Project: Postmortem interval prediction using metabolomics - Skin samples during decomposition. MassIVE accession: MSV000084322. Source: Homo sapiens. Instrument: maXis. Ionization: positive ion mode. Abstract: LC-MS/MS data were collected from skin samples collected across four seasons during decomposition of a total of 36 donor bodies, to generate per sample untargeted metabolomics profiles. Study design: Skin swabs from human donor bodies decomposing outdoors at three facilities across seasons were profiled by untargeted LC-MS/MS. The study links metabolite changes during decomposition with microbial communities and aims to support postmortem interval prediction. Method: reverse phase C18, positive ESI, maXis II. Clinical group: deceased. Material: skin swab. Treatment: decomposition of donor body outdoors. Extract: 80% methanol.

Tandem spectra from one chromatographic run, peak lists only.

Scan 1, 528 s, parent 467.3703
<pre>
	95.0782; 3
	128.1001; 3
	210.1331; 4
	251.1830; 2
	267.1674; 3
	327.1864; 3
	380.0541; 3
	381.8534; 1
	412.4183; 3
	449.3770; 2
	458.2235; 3
	464.4124; 2
	465.3638; 6
	465.4251; 2
	467.3651; 100
</pre>

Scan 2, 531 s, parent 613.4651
<pre>
	99.0438; 12
	99.0805; 8
	121.1029; 9
	125.0664; 10
	126.0993; 9
	167.1415; 10
	175.1026; 10
	183.0941; 8
	183.1799; 8
	184.1285; 8
	227.1123; 9
	293.1734; 19
	305.2448; 10
	309.2109; 15
	345.2220; 12
	383.2887; 12
	398.2889; 8
	399.2397; 8
	399.2700; 20
	411.2992; 13
	411.3348; 17
	413.2817; 13
	427.2856; 27
	427.3107; 23
	428.3394; 9
	440.3863; 11
	455.3496; 15
	554.4359; 12
	594.3890; 10
	597.5286; 11
	610.5581; 10
	611.3997; 10
	611.4301; 13
	611.4752; 12
	611.5123; 16
	613.4636; 100
</pre>

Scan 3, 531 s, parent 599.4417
<pre>
	93.0691; 6
	109.0761; 8
	153.1353; 7
	155.1285; 9
	171.1006; 9
	189.1175; 19
	227.1261; 50
	227.2308; 7
	228.1300; 12
	243.1926; 9
	245.1340; 8
	265.2150; 7
	277.1597; 9
	293.2001; 8
	317.0923; 7
	381.2775; 8
	395.3079; 7
	399.2721; 32
	399.3106; 9
	400.2751; 7
	409.3497; 8
	411.3029; 7
	411.3412; 46
	412.3404; 21
	413.3503; 9
	427.3024; 100
	428.3094; 16
	430.3156; 9
	455.2789; 10
	455.3382; 23
	456.3385; 16
	457.2422; 7
	515.2147; 7
	581.3729; 7
	581.4421; 31
	582.4581; 13
</pre>

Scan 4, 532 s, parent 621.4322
<pre>
	95.0500; 19
	97.1008; 14
	98.0714; 13
	135.1115; 13
	138.1311; 13
	162.1355; 14
	185.1423; 18
	189.0823; 18
	197.1114; 15
	211.0947; 36
	227.1238; 15
	241.1863; 17
	243.2140; 17
	247.9357; 14
	254.9173; 13
	255.2270; 15
	266.2587; 18
	267.2472; 13
	283.2709; 22
	304.1663; 14
	311.2924; 14
	325.2585; 17
	336.1597; 14
	411.3458; 16
	411.9900; 16
	421.2518; 27
	428.3080; 16
	450.2855; 16
	477.3188; 15
	559.4391; 13
	565.2893; 16
	618.2938; 17
	618.3790; 14
	619.4366; 43
	619.5004; 36
	621.4370; 100
</pre>

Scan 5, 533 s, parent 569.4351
<pre>
	97.0676; 5
	109.0903; 4
	109.1046; 3
	127.1144; 3
	133.0861; 3
	151.1023; 2
	167.0872; 2
	171.1420; 2
	173.1083; 3
	179.1160; 2
	183.1712; 2
	188.1305; 2
	188.1541; 3
	215.1534; 2
	239.1710; 3
	257.1770; 2
	261.2056; 2
	264.2821; 2
	278.1850; 2
	281.2245; 2
	293.1871; 2
	327.2032; 2
	332.1860; 3
	353.2527; 3
	355.2403; 14
	383.3119; 12
	384.2716; 2
	385.3209; 2
	409.3394; 6
	411.3099; 22
	423.3018; 2
	424.3177; 2
	425.2762; 2
	551.3986; 2
	553.4237; 4
	569.4347; 100
</pre>

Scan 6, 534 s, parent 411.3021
<pre>
	91.0517; 15
	95.0787; 40
	97.0968; 14
	105.0702; 7
	107.0862; 30
	109.1015; 100
	111.1193; 13
	129.0565; 17
	161.1362; 15
	173.0494; 12
	173.1015; 36
	183.1739; 50
	184.2198; 4
	189.1169; 15
	190.1123; 9
	191.1820; 14
	203.9665; 4
	205.1803; 11
	207.2126; 14
	217.1702; 15
	232.2717; 11
	255.2067; 5
	266.1976; 16
	271.2340; 14
	326.3752; 3
	340.2750; 18
	341.2722; 23
	353.7914; 12
	377.3022; 10
	384.9685; 7
	391.3773; 12
	393.3522; 5
	396.2388; 11
	409.2379; 14
	409.3260; 44
	409.4083; 14
</pre>

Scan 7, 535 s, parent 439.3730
<pre>
	97.0926; 4
	109.0955; 6
	111.0778; 3
	113.0644; 7
	135.1272; 6
	165.1312; 2
	183.1291; 7
	183.1679; 13
	184.1750; 3
	193.1264; 5
	215.1874; 4
	233.1818; 3
	233.2276; 5
	241.2161; 3
	243.1876; 7
	270.2098; 6
	296.2518; 4
	299.2444; 4
	325.0858; 3
	373.1925; 3
	378.4173; 3
	396.4343; 3
	421.2312; 4
	421.3599; 3
	423.4228; 6
	424.4144; 5
	436.3758; 1
	437.2059; 2
	437.2534; 6
	437.3549; 4
	437.3873; 8
	439.3749; 100
</pre>

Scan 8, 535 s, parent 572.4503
<pre>
	99.0409; 24
	119.0810; 24
	122.0915; 24
	127.1141; 22
	137.1297; 26
	152.1103; 25
	158.0769; 44
	159.0738; 31
	171.1160; 23
	183.1672; 47
	213.1712; 26
	217.0819; 22
	226.1533; 31
	239.1736; 24
	252.2039; 32
	254.1868; 34
	257.1805; 24
	257.2185; 29
	261.1335; 25
	327.2210; 22
	355.2824; 52
	371.2633; 24
	383.3085; 52
	383.3463; 24
	385.2971; 31
	395.3857; 29
	411.2965; 38
	411.3583; 54
	412.3543; 56
	415.3253; 35
	559.7804; 22
	569.3917; 52
	569.4337; 100
	570.4001; 27
	570.4483; 61
	572.4520; 72
</pre>

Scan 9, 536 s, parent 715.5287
<pre>
	111.1107; 2
	138.0081; 1
	144.1331; 1
	200.1736; 2
	228.1915; 2
	248.1150; 1
	252.8826; 1
	261.1062; 1
	262.2284; 1
	273.1964; 1
	286.1017; 1
	293.2068; 1
	319.2201; 1
	324.0771; 1
	337.0970; 1
	348.1776; 1
	361.2683; 1
	363.2329; 1
	372.1509; 1
	397.3362; 1
	414.3734; 1
	422.3123; 1
	424.3649; 1
	433.2123; 1
	474.3822; 1
	506.3141; 1
	563.3892; 1
	563.4565; 1
	603.4243; 1
	668.4724; 1
	694.5778; 1
	712.5392; 1
	713.1799; 1
	713.4592; 1
	713.5452; 2
	715.5242; 100
</pre>

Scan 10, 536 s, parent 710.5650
<pre>
	114.0841; 10
	166.0763; 9
	171.1335; 44
	172.1343; 14
	185.1519; 8
	185.1665; 10
	199.1680; 11
	219.1209; 9
	227.1966; 100
	228.1997; 24
	240.1183; 13
	241.1307; 8
	248.2328; 9
	253.0938; 9
	261.1375; 18
	282.1649; 9
	285.2134; 8
	296.1596; 9
	327.0793; 9
	329.2223; 9
	337.0644; 8
	365.1337; 19
	366.1411; 26
	393.2245; 8
	411.2696; 8
	417.1902; 12
	429.2250; 9
	447.1634; 8
	508.3316; 8
	551.3331; 9
	552.3167; 9
	584.5146; 8
	596.3271; 12
	607.4046; 10
	660.6115; 11
	708.5308; 13
</pre>

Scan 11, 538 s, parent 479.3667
<pre>
	133.0656; 11
	133.1003; 9
	144.1117; 11
	161.1240; 9
	167.0910; 9
	171.1320; 3
	179.1086; 14
	253.1267; 8
	257.2193; 8
	258.2123; 10
	267.1776; 5
	275.1684; 7
	279.1858; 11
	291.8140; 3
	296.2865; 7
	364.3599; 5
	436.7313; 3
	459.3228; 6
	462.4190; 22
	476.7698; 5
	477.3395; 6
	477.3678; 6
	479.3608; 100
</pre>

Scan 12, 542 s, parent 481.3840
<pre>
	93.0664; 5
	107.9591; 7
	161.1343; 7
	173.1345; 5
	181.1235; 5
	195.1205; 4
	253.2214; 8
	259.2454; 7
	267.2239; 7
	269.2368; 5
	434.2227; 4
	461.4355; 3
	462.4457; 6
	464.3972; 2
	464.9964; 3
	465.4626; 2
	479.3553; 5
	479.3852; 5
	481.3804; 100
</pre>
